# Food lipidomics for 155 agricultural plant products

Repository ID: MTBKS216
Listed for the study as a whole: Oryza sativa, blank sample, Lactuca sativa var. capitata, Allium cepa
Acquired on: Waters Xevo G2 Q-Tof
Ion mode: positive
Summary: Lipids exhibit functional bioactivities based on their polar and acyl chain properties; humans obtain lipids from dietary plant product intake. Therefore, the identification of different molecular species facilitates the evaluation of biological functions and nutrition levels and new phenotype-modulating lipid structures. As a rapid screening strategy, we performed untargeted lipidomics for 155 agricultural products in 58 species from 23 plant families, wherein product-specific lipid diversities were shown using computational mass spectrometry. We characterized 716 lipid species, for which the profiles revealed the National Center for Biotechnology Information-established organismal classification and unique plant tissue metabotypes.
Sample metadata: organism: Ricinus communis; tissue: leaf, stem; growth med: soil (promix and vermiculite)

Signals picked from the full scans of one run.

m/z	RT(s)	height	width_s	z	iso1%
142.1252	722	3.1e2	4	-	-
251.1644	722	2.9e2	3	-	-
125.1082	722	5.0e2	3	-	-
517.3021	722	4.7e2	2	-	-
149.0233	723	1.1e3	7	-	-
190.9545	723	7.4e2	3	-	-
251.1836	723	3.1e2	7	-	-
1063.0063	724	9.5e2	2	-	-
183.1506	724	3.4e2	2	-	-
129.1047	724	8.9e2	1	-	-
147.9251	724	4.5e2	2	-	-
893.5476	724	4.3e2	4	-	-
130.0465	724	2.9e2	2	-	-
1062.9529	725	4.1e2	3	-	-
1064.9886	726	3.4e2	2	-	-
392.2900	726	6.2e2	5	-	-
248.1647	726	3.9e2	2	-	-
183.1540	726	3.6e2	2	-	-
199.1679	727	3.4e2	6	-	-
338.3365	727	3.7e2	7	-	-
118.0851	728	4.2e2	2	-	-
129.1068	728	3.5e2	3	-	-
188.9578	728	1.1e3	13	-	-
714.5051	728	2.8e2	3	-	-
151.1217	728	6.6e2	3	-	-
1064.9801	728	5.2e2	2	-	-
758.5689	728	3.4e2	2	-	-
871.5775	729	6.1e2	3	1	69
874.7862	729	3.0e2	3	-	-
167.0338	729	4.8e2	2	-	-
918.9101	729	4.1e2	1	-	-
170.1292	729	1.6e3	14	-	-
125.1071	729	5.2e2	9	-	-
129.1030	730	5.2e2	5	-	-
183.1472	730	4.7e2	4	-	-
114.0861	730	3.5e2	2	-	-
188.9603	730	6.0e2	2	-	-
279.1587	730	4.5e2	8	-	-
265.1421	730	3.3e2	2	-	-
142.1238	730	3.1e2	7	-	-
758.5527	730	2.8e2	2	-	-
131.1071	730	3.7e2	3	-	-
155.1194	730	3.5e2	2	-	-
199.1758	730	2.9e2	3	-	-
301.2144	730	6.5e2	4	-	-
129.1084	731	3.1e2	1	-	-
156.1127	731	4.3e2	2	-	-
207.1587	731	4.3e2	10	-	-
918.9241	731	3.2e2	3	-	-
111.0927	732	8.3e2	5	-	-
153.1281	732	4.2e2	2	-	-
450.3517	732	3.2e2	3	-	-
171.1474	732	7.0e2	1	-	-
151.1252	732	5.2e2	3	-	-
158.1554	732	2.8e2	2	-	-
960.9421	732	9.4e2	6	-	-
690.4964	732	5.7e2	3	-	-
167.0371	732	4.2e2	2	-	-
392.2807	732	3.9e2	2	-	-
784.5586	732	3.6e2	1	-	-
961.9275	732	3.3e2	4	-	-
392.2894	732	4.8e2	3	-	-
536.4394	732	2.9e2	2	-	-
536.4281	733	4.3e2	2	-	-
1115.0462	733	4.1e2	1	-	-
327.0761	733	3.1e2	2	-	-
139.1230	733	5.9e2	3	-	-
871.5651	733	5.2e2	4	-	-
129.1065	734	5.3e2	3	-	-
149.0229	734	1.1e3	8	-	-
199.1728	734	4.6e2	4	-	-
183.1430	734	2.8e2	2	-	-
1115.0150	735	5.1e2	3	-	-
876.7792	735	3.3e2	1	-	-
207.1583	735	4.6e2	3	-	-
190.9586	735	8.7e2	3	-	-
1116.0044	735	5.8e2	2	-	-
129.1019	735	6.6e2	2	-	-
155.1206	735	4.6e2	4	-	-
338.3457	735	2.8e2	2	-	-
183.1035	736	4.2e2	2	-	-
171.1487	736	4.8e2	5	-	-
1002.9807	736	3.3e2	4	-	-
262.0486	736	3.0e2	1	-	-
427.3775	736	7.0e2	2	-	-
128.1090	736	7.0e2	2	-	-
139.1254	736	6.3e2	2	-	-
893.5331	736	3.8e2	4	-	-
279.1648	737	4.3e2	2	-	-
169.1340	737	1.1e3	11	-	-
155.1117	737	4.0e2	4	-	-
156.1362	737	2.9e2	3	-	-
151.1242	737	4.2e2	2	-	-
690.4961	737	3.5e2	3	-	-
338.3379	737	3.1e2	2	-	-
872.5727	737	1.0e3	2	-	-
301.2142	737	5.1e2	3	-	-
409.3762	737	4.0e2	2	-	-
129.1076	738	5.7e2	2	-	-
427.3703	738	5.4e2	2	-	-
961.9600	738	3.4e2	3	-	-
716.5297	738	3.1e2	2	-	-
171.1521	739	8.0e2	1	-	-
219.1725	739	3.8e2	2	-	-
688.4894	739	3.7e2	1	-	-
536.4418	739	3.4e2	2	-	-
151.0943	739	3.0e2	1	-	-
190.9567	739	8.7e2	2	-	-
158.1558	739	4.4e2	2	-	-
371.3174	739	4.3e2	2	-	-
114.0921	739	3.8e2	5	-	-
429.3859	739	3.6e2	2	-	-
535.4227	739	3.0e2	2	-	-
871.5720	740	6.3e2	5	1	74
716.5144	740	3.8e2	3	-	-
983.9508	740	3.5e2	2	-	-
690.5236	740	2.8e2	2	-	-
149.9313	740	1.4e3	18	-	-
111.0897	740	5.8e2	2	-	-
409.3823	740	2.9e2	2	-	-
871.5596	741	7.2e2	2	-	-
427.3788	741	5.4e2	3	-	-
128.1086	741	4.7e2	4	-	-
114.0959	741	2.8e2	3	-	-
279.1543	741	6.9e2	3	-	-
824.7573	741	4.7e2	1	-	-
301.2147	742	5.7e2	2	-	-
155.1141	743	4.5e2	2	-	-
129.1058	743	4.0e2	2	-	-
139.1192	743	4.5e2	3	-	-
427.3877	743	3.4e2	1	-	-
190.9589	743	9.0e2	5	-	-
848.7647	743	7.0e2	1	-	-
167.0396	743	3.3e2	2	-	-
165.0662	743	3.0e2	3	-	-
207.1587	743	8.7e2	2	-	-
199.1696	743	3.0e2	2	-	-
338.3394	744	3.3e2	1	-	-
872.5448	744	2.8e2	3	-	-
125.1076	744	9.3e2	2	-	-
183.1498	744	6.1e2	5	-	-
690.5005	744	4.8e2	2	-	-
301.2306	744	3.7e2	2	-	-
758.5536	744	5.1e2	1	-	-
155.1195	744	4.1e2	3	-	-
871.5658	745	7.2e2	1	-	-
151.1230	745	7.1e2	2	-	-
167.0338	745	5.6e2	6	-	-
450.3575	745	4.0e2	3	-	-
153.1025	745	4.8e2	2	-	-
155.1149	746	3.6e2	7	-	-
427.3810	746	5.3e2	2	-	-
409.3799	746	4.3e2	2	-	-
128.1086	746	5.4e2	5	-	-
190.9583	747	7.2e2	1	-	-
169.1301	747	6.6e2	1	-	-
301.2081	747	4.4e2	3	-	-
153.1326	747	3.2e2	3	-	-
199.1695	747	4.0e2	2	-	-
872.5723	748	6.3e2	2	-	-
183.1537	748	4.2e2	3	-	-
125.1084	748	5.6e2	1	-	-
338.3382	748	4.0e2	3	-	-
279.1566	748	5.8e2	3	-	-
1093.0167	748	5.6e2	1	-	-
170.1296	749	1.5e3	11	1	17
758.5644	749	3.7e2	2	-	-
142.1233	749	3.3e2	7	-	-
118.0879	749	3.0e2	2	-	-
427.3752	749	5.5e2	3	-	-
893.5281	749	2.9e2	2	-	-
139.1275	750	2.9e2	2	-	-
1053.9872	750	3.4e2	2	-	-
391.2832	751	1.7e3	9	1	33
850.7863	751	2.9e2	1	-	-
1092.0115	751	3.8e2	3	-	-
170.1325	752	1.2e3	2	-	-
871.5459	752	3.0e2	4	-	-
1052.9937	752	6.4e2	2	-	-
1050.9879	753	1.5e3	7	-	-
190.9589	753	9.5e2	7	-	-
139.1264	753	3.7e2	1	-	-
170.1293	753	1.4e3	18	-	-
279.1518	753	5.8e2	3	-	-
1052.9789	753	5.4e2	1	-	-
199.1711	753	3.3e2	3	-	-
718.5301	753	4.1e2	1	-	-
690.4915	754	5.4e2	3	-	-
688.4847	754	3.2e2	4	-	-
392.2901	754	6.8e2	2	-	-
156.1395	754	2.9e2	1	-	-
1053.0066	755	4.4e2	2	-	-
167.0384	755	3.4e2	1	-	-
149.0240	755	9.7e2	14	-	-
690.5098	755	5.7e2	3	-	-
692.5265	755	3.8e2	2	-	-
301.2235	755	3.2e2	1	-	-
111.0927	755	8.8e2	3	-	-
758.5816	755	3.5e2	3	-	-
279.1618	756	3.7e2	3	-	-
171.1472	756	6.1e2	3	-	-
183.1508	756	5.9e2	2	-	-
784.5620	756	3.2e2	2	-	-
137.1068	757	4.4e2	2	-	-
392.2865	757	5.5e2	2	-	-
149.9318	757	1.2e3	7	-	-
279.1569	758	4.3e2	2	-	-
114.0933	758	2.9e2	3	-	-
128.1066	759	5.1e2	2	-	-
111.0923	759	6.3e2	6	-	-
871.5532	759	3.2e2	3	-	-
139.1240	759	4.7e2	4	-	-
301.2125	759	4.3e2	5	-	-
129.1039	760	7.4e2	2	-	-
183.1472	760	3.6e2	3	-	-
114.0912	760	3.0e2	3	-	-
695.4510	760	3.0e2	3	-	-
688.4829	760	3.1e2	2	-	-
714.5172	760	3.1e2	2	-	-
118.0865	761	4.0e2	3	-	-
128.1039	761	3.5e2	3	-	-
188.9581	761	1.1e3	29	-	-
690.4834	761	4.1e2	1	-	-
190.9574	762	1.2e3	2	-	-
149.9300	762	1.0e3	2	-	-
146.1187	762	3.4e2	2	-	-
690.5035	762	6.5e2	5	-	-
714.4958	762	5.3e2	1	-	-
147.9332	763	9.1e2	2	-	-
691.5107	763	5.0e2	1	-	-
183.1508	764	4.1e2	3	-	-
149.0212	764	3.6e2	2	-	-
151.1217	764	3.7e2	3	-	-
198.1600	764	3.5e2	1	-	-
207.1602	764	3.4e2	9	-	-
716.5077	764	3.1e2	4	-	-
114.0929	765	3.7e2	3	-	-
391.2817	765	8.2e2	4	-	-
225.1833	765	4.2e2	2	-	-
692.5227	765	2.9e2	5	-	-
147.9322	765	1.4e3	14	-	-
128.1072	766	5.7e2	3	-	-
183.1434	766	5.1e2	4	-	-
125.1068	766	3.7e2	2	-	-
188.9594	766	1.1e3	5	-	-
691.5142	767	3.8e2	3	-	-
169.1300	767	6.9e2	3	-	-
575.5038	768	3.1e2	4	-	-
118.0817	768	3.8e2	2	-	-
692.5187	768	3.7e2	2	-	-
251.1863	768	5.6e2	2	-	-
391.2825	769	5.1e2	3	1	35
716.5139	769	3.9e2	3	-	-
219.1727	769	4.2e2	1	-	-
125.1077	770	3.0e2	1	-	-
690.5031	771	8.6e2	3	-	-
139.0448	771	4.3e2	3	-	-
758.5733	771	4.6e2	1	-	-
169.1349	771	4.2e2	3	-	-
876.7929	772	1.2e3	1	-	-
782.5657	772	9.6e2	1	-	-
784.5714	772	9.1e2	1	-	-
760.5778	772	8.9e2	2	-	-
303.2680	772	6.9e2	1	-	-
111.0919	772	6.2e2	1	-	-
786.5961	772	6.1e2	2	-	-
128.1093	772	3.7e2	3	-	-
714.4917	772	7.0e2	1	-	-
171.1481	774	4.6e2	2	-	-
165.0684	774	8.7e2	2	-	-
129.1042	774	4.5e2	4	-	-
190.9575	775	7.8e2	2	-	-
147.9294	775	8.6e2	2	-	-
301.2068	775	4.3e2	1	-	-
170.1307	776	1.2e3	8	-	-
207.1593	776	3.1e2	4	-	-
170.1253	776	6.8e2	5	-	-
149.0153	776	6.4e2	1	-	-
188.9625	776	8.2e2	2	-	-
714.5000	776	6.2e2	1	-	-
171.1549	776	5.7e2	2	-	-
149.0265	776	2.9e2	1	-	-
151.1249	777	3.8e2	1	-	-
219.1094	777	3.0e2	3	-	-
171.1487	777	4.2e2	2	-	-
199.0046	777	2.8e2	3	-	-
391.2835	777	3.6e2	2	-	-
129.0987	778	3.3e2	2	-	-
692.5117	778	2.8e2	3	-	-
155.1165	778	2.9e2	2	-	-
792.5676	778	1.3e3	2	-	-
186.0482	778	5.0e2	1	-	-
794.5703	778	4.1e2	2	-	-
169.1339	778	3.6e2	5	-	-
690.5140	778	3.5e2	2	-	-
758.5675	779	6.8e2	2	-	-
793.5527	779	6.6e2	2	-	-
165.0663	779	1.4e3	6	-	-
122.0731	779	2.8e2	2	-	-
792.5396	780	6.6e2	3	-	-
688.4889	780	4.6e2	2	-	-
714.5050	780	3.1e2	3	-	-
200.0616	780	3.5e2	2	-	-
147.9304	781	9.9e2	4	-	-
169.1369	781	2.8e2	2	-	-
207.1664	781	2.9e2	2	-	-
149.0226	782	3.2e2	2	-	-
784.5816	783	3.3e2	1	-	-
792.5532	783	3.5e2	3	-	-
111.0914	783	3.3e2	4	-	-
129.1020	783	3.3e2	5	-	-
207.1619	783	2.9e2	2	-	-
190.9571	784	7.5e2	2	-	-
188.9570	784	8.6e2	4	-	-
170.1315	784	9.0e2	3	-	-
125.9850	784	3.2e2	2	-	-
186.0428	787	4.8e2	3	-	-
171.1541	787	5.3e2	2	-	-
188.9622	789	7.9e2	3	-	-
144.9821	790	1.2e3	1	-	-
190.9595	791	1.3e3	6	-	-
146.9799	791	4.1e2	4	-	-
186.0446	791	3.4e2	5	-	-
197.0031	792	3.7e2	3	-	-
165.0664	793	1.7e3	1	-	-
188.9556	793	6.7e2	2	-	-
188.9587	794	1.0e3	4	-	-
146.9833	794	5.4e2	3	-	-
103.9574	794	3.3e2	3	-	-
688.4874	795	3.7e2	1	-	-
170.1328	796	4.2e2	2	-	-
190.9590	796	7.4e2	4	-	-
129.0981	797	3.4e2	3	-	-
182.9860	798	2.8e2	4	-	-
155.9740	798	5.6e2	1	-	-
103.9541	798	4.6e2	2	-	-
145.9836	799	2.8e2	2	-	-
169.1340	799	2.8e2	2	-	-
146.9813	799	8.4e2	5	-	-
197.0056	800	2.8e2	2	-	-
146.9856	800	3.7e2	2	-	-
165.0645	800	3.5e2	1	-	-
190.9551	802	6.4e2	2	-	-
197.0008	802	4.1e2	3	-	-
155.9740	803	7.8e2	2	-	-
188.9570	804	7.9e2	5	-	-
170.1302	804	6.7e2	5	-	-
144.9825	805	1.8e3	27	-	-
170.1363	805	4.9e2	4	-	-
146.9807	806	8.7e2	8	-	-
190.9594	806	7.0e2	5	-	-
175.0903	808	4.2e2	3	-	-
118.0859	808	3.2e2	3	-	-
149.9312	808	9.9e2	18	-	-
190.9552	808	7.8e2	2	-	-
188.9593	809	7.5e2	5	-	-
188.9490	810	4.5e2	2	-	-
165.0694	810	3.6e2	2	-	-
197.0013	811	6.4e2	4	-	-
171.1497	812	6.8e2	2	-	-
129.1005	812	4.4e2	1	-	-
226.1925	813	3.3e2	1	-	-
190.9569	813	7.2e2	4	-	-
165.0666	814	3.4e2	4	-	-
188.9576	814	7.6e2	3	-	-
149.9323	815	8.5e2	5	-	-
171.1486	815	8.2e2	4	-	-
170.1295	815	7.6e2	10	-	-
169.1327	815	3.3e2	2	-	-
279.0919	816	3.0e2	3	-	-
103.9560	816	5.6e2	3	-	-
149.9303	817	8.0e2	9	-	-
147.9274	818	9.8e2	2	-	-
190.9553	818	9.7e2	5	-	-
129.0972	818	5.2e2	2	-	-
196.9988	818	4.5e2	3	-	-
171.1513	819	5.8e2	3	-	-
188.9610	819	6.8e2	4	-	-
155.9728	819	3.8e2	2	-	-
165.0674	819	3.0e2	1	-	-
182.9869	820	3.0e2	4	-	-
147.9314	821	1.4e3	8	-	-
188.9544	821	1.1e3	2	-	-
149.9273	823	6.2e2	2	-	-
103.9566	823	3.3e2	4	-	-
215.0251	823	3.0e2	2	-	-
129.1005	824	3.6e2	2	-	-
170.1229	824	3.0e2	2	-	-
182.9883	824	3.9e2	2	-	-
124.0867	824	2.8e2	1	-	-
171.1482	825	6.7e2	3	-	-
197.0029	825	3.7e2	6	-	-
309.2232	825	3.0e2	2	-	-
155.9730	825	2.9e2	7	-	-
170.1290	827	5.4e2	6	-	-
183.1447	827	3.3e2	2	-	-
188.9592	827	8.2e2	4	-	-
190.9576	827	1.1e3	9	-	-
165.0684	828	2.8e2	4	-	-
197.0004	828	4.9e2	4	-	-
